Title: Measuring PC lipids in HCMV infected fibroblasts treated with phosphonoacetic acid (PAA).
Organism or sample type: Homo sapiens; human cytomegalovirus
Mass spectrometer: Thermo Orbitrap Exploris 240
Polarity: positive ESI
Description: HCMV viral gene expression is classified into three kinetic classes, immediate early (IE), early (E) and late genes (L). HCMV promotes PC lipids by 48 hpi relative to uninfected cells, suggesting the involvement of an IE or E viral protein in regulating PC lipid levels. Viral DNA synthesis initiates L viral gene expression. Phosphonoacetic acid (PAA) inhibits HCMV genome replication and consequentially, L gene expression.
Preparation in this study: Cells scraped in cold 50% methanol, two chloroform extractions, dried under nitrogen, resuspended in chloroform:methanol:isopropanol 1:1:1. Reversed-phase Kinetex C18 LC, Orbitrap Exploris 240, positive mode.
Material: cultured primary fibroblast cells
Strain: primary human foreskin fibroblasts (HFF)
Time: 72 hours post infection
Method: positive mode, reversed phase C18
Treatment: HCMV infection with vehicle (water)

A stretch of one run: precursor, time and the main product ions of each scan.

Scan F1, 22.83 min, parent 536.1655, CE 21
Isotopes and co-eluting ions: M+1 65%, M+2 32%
Major (> 10 %): m/z 536.164 299.062 330.843 281.050 503.107 160.885 318.697 436.941 393.004 484.585 445.770

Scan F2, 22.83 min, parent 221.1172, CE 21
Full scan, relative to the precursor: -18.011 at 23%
Minor (≤ 10 %): m/z 165.054
Major (> 10 %): m/z 221.117

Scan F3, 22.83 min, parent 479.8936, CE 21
Major (> 10 %): m/z 88.112 361.795 473.721 74.986 263.088 479.892 169.183 278.333

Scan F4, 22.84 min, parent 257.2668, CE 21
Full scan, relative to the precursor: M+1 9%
Minor (≤ 10 %): m/z 195.013 194.010 196.005 212.809 243.108 51.988
Major (> 10 %): m/z 257.267

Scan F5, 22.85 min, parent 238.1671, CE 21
Minor (≤ 10 %): m/z 128.037 113.007
Major (> 10 %): m/z 238.167 203.086 131.086 132.089

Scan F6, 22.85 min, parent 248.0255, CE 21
Minor (≤ 10 %): m/z 224.381 101.622 59.606 61.866 110.718 222.869 67.115 141.230 55.169 124.497
Major (> 10 %): m/z 248.026 174.973

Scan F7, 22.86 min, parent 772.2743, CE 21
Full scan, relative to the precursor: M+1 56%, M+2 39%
Major (> 10 %): m/z 772.269 221.085 295.105 753.106 474.181 213.126 175.852 196.028 264.113 227.278

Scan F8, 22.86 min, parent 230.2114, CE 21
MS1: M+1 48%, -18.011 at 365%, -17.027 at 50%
Major (> 10 %): m/z 203.086 230.212 212.201 198.185 228.057

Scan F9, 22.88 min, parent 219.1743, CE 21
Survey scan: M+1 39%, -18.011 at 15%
Minor (≤ 10 %): m/z 138.953 105.939
Major (> 10 %): m/z 219.174

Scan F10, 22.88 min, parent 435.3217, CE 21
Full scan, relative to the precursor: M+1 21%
Major (> 10 %): m/z 386.053 76.862 92.769 66.720 62.724 272.981 86.220 150.748 75.450 69.454 119.481 73.710

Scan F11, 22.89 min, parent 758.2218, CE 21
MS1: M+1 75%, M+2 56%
Minor (≤ 10 %): m/z 149.045 239.095 341.019 221.084 225.043 344.976 426.701 118.980 188.169
Major (> 10 %): m/z 758.221 299.062 359.029 355.070 429.089 415.037 281.052 503.109

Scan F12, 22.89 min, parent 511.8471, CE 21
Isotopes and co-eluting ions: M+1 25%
Major (> 10 %): m/z 469.802 406.793 322.787 76.010 84.971 403.840 193.214 394.481 70.000 90.101

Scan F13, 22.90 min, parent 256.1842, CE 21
Minor (≤ 10 %): m/z 102.120 202.178 124.135 153.139 94.105
Major (> 10 %): m/z 256.184 194.009

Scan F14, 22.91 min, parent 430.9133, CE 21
Major (> 10 %): m/z 158.964 98.984 208.953 50.954 93.032 66.054

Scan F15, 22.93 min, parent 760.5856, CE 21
Major (> 10 %): m/z 299.062 203.086 760.587 184.074 300.062 281.051 301.059 431.087 355.072 361.027 417.033 505.110 221.085 149.045 359.030 360.028 356.073 429.090

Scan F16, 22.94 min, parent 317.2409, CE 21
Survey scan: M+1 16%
Major (> 10 %): m/z 102.128 59.070 125.849 99.854 58.087 110.973

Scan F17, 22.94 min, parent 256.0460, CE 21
Minor (≤ 10 %): m/z 249.941
Major (> 10 %): m/z 256.046 194.009

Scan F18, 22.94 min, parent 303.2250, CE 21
Major (> 10 %): m/z 102.128 222.784 246.020

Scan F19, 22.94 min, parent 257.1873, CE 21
Minor (≤ 10 %): m/z 195.012 161.903 122.004 55.059 132.916
Major (> 10 %): m/z 257.187

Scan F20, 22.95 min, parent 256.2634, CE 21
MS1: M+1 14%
Minor (≤ 10 %): m/z 203.085 195.013 153.015 79.048 186.947 119.974 73.052
Major (> 10 %): m/z 256.263 194.009

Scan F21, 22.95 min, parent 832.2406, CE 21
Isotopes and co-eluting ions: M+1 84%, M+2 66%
Minor (≤ 10 %): m/z 239.095 415.037 503.108 281.051 225.043 149.045 359.029 310.913 564.763 651.701 627.174 133.880 670.714 133.154
Major (> 10 %): m/z 832.240 355.070 299.063 221.085

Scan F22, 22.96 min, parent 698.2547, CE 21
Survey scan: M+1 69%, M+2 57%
Major (> 10 %): m/z 698.256 221.085 239.095 295.103 369.121 149.045 212.899 184.932 437.217 225.043 203.119 543.632 177.206 584.158 353.818 103.004 601.680 288.882

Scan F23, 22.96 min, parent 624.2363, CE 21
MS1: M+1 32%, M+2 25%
Major (> 10 %): m/z 624.235 295.104 369.123 239.095 221.085 196.252 158.962 92.096 114.936

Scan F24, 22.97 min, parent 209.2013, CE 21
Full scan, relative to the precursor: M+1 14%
Minor (≤ 10 %): m/z 149.023 93.924 76.041 121.866
Major (> 10 %): m/z 209.201

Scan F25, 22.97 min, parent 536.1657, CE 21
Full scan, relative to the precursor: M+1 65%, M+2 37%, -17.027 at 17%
Major (> 10 %): m/z 536.165 299.061 281.051 64.884 87.017

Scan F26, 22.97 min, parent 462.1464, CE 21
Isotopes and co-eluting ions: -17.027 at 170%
Major (> 10 %): m/z 385.240 61.983 115.048 131.069 373.974 78.994 148.828 266.161 59.957

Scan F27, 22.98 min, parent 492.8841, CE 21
Minor (≤ 10 %): m/z 83.104 217.501 318.550 112.346 81.517 375.964
Major (> 10 %): m/z 102.128

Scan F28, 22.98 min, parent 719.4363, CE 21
Major (> 10 %): m/z 700.629 423.738 488.962 466.853 203.786

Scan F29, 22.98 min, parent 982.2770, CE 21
Major (> 10 %): m/z 982.279 380.412 364.017 171.133 137.000 250.309 675.872

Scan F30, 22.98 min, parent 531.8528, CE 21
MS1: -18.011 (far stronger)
Major (> 10 %): m/z 203.086 345.678 90.869 163.010 268.065 371.105 373.070 149.097 63.005

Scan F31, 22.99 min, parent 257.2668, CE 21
Minor (≤ 10 %): m/z 121.061 53.991
Major (> 10 %): m/z 257.267

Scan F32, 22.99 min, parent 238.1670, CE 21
Minor (≤ 10 %): m/z 66.074 65.895 177.040 66.892 70.919
Major (> 10 %): m/z 238.167 131.085 132.089

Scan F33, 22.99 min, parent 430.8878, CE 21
Major (> 10 %): m/z 202.077 158.964 98.984 54.078 60.970 203.084 340.656 182.864 205.767 207.932 156.073

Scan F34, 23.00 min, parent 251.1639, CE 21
Major (> 10 %): m/z 251.164 202.077 223.076 98.984 102.065 130.889

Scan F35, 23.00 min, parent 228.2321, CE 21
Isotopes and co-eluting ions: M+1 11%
Major (> 10 %): m/z 228.232 202.078

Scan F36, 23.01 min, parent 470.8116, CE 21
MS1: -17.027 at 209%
Major (> 10 %): m/z 202.078 309.256 248.093 87.068 200.222 105.121

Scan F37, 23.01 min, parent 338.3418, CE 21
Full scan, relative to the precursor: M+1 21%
Minor (≤ 10 %): m/z 220.979 224.770 229.059 214.985 84.975 92.043 251.894
Major (> 10 %): m/z 338.342 202.078

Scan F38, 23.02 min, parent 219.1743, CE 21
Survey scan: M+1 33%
Minor (≤ 10 %): m/z 144.858 161.956 72.905 74.101 123.866 53.927 94.109 92.994
Major (> 10 %): m/z 219.174 202.078

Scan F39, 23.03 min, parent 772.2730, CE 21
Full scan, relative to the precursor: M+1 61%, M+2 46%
Major (> 10 %): m/z 202.078 772.273 221.084 264.040 449.848 93.077 369.123 203.082 306.752

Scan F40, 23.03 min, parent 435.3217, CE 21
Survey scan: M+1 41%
Major (> 10 %): m/z 202.078 203.083 198.027 395.711

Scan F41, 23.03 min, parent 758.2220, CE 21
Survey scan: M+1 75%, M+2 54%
Minor (≤ 10 %): m/z 503.107 281.051 149.045 221.085 239.095 341.019 225.043 167.055 625.007 344.978 188.883 392.117
Major (> 10 %): m/z 758.221 299.062 359.028 415.037 429.088 355.070

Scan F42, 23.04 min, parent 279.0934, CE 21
Minor (≤ 10 %): m/z 57.070 107.862 159.177 235.956 231.180 134.078
Major (> 10 %): m/z 149.023 279.093 167.034 251.071

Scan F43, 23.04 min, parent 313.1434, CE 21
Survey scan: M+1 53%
Major (> 10 %): m/z 64.739 283.932 146.696 105.194 64.843 122.313 83.944 59.009

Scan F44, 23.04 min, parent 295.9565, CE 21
Minor (≤ 10 %): m/z 104.848
Major (> 10 %): m/z 207.185 125.107 90.977 295.957 97.979 117.116

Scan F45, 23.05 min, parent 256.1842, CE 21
Minor (≤ 10 %): m/z 195.013 169.047 65.932
Major (> 10 %): m/z 256.184 194.009

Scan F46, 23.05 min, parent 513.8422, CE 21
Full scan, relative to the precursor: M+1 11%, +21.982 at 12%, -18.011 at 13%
Major (> 10 %): m/z 99.227 176.468 302.183

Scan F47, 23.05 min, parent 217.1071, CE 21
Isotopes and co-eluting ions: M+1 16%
Minor (≤ 10 %): m/z 120.916 113.042
Major (> 10 %): m/z 217.106 173.081 155.070

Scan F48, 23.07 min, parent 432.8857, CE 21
Major (> 10 %): m/z 98.984 329.339 331.309 432.885 63.947

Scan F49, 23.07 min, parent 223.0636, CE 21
Major (> 10 %): m/z 223.063 149.023 188.992 99.049 60.924 154.123 71.923

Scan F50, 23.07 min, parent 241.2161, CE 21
Major (> 10 %): m/z 241.216 176.072 62.942 109.852 53.013 159.818 119.982 51.024

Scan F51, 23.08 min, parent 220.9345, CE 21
Major (> 10 %): m/z 203.085 218.265 90.977 52.934 98.054 201.244 52.929 122.031

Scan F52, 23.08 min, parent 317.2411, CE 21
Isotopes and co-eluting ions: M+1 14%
Major (> 10 %): m/z 102.128 204.171 130.111 122.109 115.999 229.101 153.956

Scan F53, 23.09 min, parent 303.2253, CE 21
Major (> 10 %): m/z 102.128 205.490 59.299 170.554 79.722 147.535 64.693 98.497 92.356 300.103 114.591 138.543 50.869

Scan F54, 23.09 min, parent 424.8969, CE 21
Major (> 10 %): m/z 158.964 90.977 86.102 262.252 180.881 194.776 389.071 206.029 376.235 197.093 144.177 204.250 188.912

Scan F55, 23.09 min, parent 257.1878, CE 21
Minor (≤ 10 %): m/z 180.145 66.042 81.096
Major (> 10 %): m/z 257.188 203.085

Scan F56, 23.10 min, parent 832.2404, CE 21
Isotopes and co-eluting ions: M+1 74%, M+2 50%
Minor (≤ 10 %): m/z 281.052 239.095 429.088 158.964 625.021 472.269 500.474 149.045 274.315
Major (> 10 %): m/z 832.240 355.070 299.062 221.084 415.037

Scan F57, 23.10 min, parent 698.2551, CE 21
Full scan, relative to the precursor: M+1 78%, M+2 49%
Major (> 10 %): m/z 698.253 221.085 239.095 295.102 369.120 299.062 468.143 281.052 225.043 462.339 294.873 654.563 124.952 185.796 105.049

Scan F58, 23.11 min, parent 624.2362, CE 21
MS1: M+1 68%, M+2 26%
Major (> 10 %): m/z 203.085 624.235 221.084 239.095 202.065 295.102 225.043 283.178 561.176 271.227 363.965 325.044 432.739 73.888

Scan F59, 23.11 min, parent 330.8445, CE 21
Major (> 10 %): m/z 203.086 330.844 112.929 113.848 250.289 187.045 114.939 280.904

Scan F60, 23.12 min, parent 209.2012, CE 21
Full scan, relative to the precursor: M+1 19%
Minor (≤ 10 %): m/z 149.023 203.114 142.850 135.089
Major (> 10 %): m/z 209.201

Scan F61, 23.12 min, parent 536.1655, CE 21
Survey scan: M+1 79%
Major (> 10 %): m/z 299.062 536.164 202.090 149.045 134.030 134.930 315.747 281.051 307.933 120.871

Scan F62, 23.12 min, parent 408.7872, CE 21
Major (> 10 %): m/z 408.788 64.242 318.791 68.132 74.037 119.264 67.281 101.343 110.531 78.793

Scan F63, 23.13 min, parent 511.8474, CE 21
Major (> 10 %): m/z 103.826 235.085 101.952 124.396 74.294 323.458 60.457 338.485

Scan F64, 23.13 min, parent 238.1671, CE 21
Minor (≤ 10 %): m/z 59.984
Major (> 10 %): m/z 238.167 132.089 131.085

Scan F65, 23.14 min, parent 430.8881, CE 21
Major (> 10 %): m/z 203.085 98.984 158.964 208.954 235.034 77.093 352.877

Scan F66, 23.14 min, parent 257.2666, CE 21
Minor (≤ 10 %): m/z 178.890 195.013 242.836 84.999
Major (> 10 %): m/z 257.267 203.085

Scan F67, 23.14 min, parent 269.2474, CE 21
Major (> 10 %): m/z 269.248 245.057 54.999 54.914 50.057 237.112 227.997

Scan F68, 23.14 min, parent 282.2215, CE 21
Major (> 10 %): m/z 282.222 90.977 169.858 77.053

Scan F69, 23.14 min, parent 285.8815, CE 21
Major (> 10 %): m/z 285.882 90.977 115.092 78.956 121.029

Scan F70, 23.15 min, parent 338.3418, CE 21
Minor (≤ 10 %): m/z 73.003
Major (> 10 %): m/z 338.342 119.898 67.087

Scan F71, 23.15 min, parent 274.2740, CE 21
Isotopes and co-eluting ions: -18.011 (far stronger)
Major (> 10 %): m/z 274.274 203.085 209.982

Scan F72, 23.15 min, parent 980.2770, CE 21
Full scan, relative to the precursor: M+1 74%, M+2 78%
Major (> 10 %): m/z 980.274 870.991 134.084 262.940 396.122 229.950

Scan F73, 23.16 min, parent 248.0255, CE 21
Minor (≤ 10 %): m/z 110.957 65.024
Major (> 10 %): m/z 248.025 174.973 68.071 63.040

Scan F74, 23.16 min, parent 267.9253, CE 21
Major (> 10 %): m/z 90.977 239.299 213.883
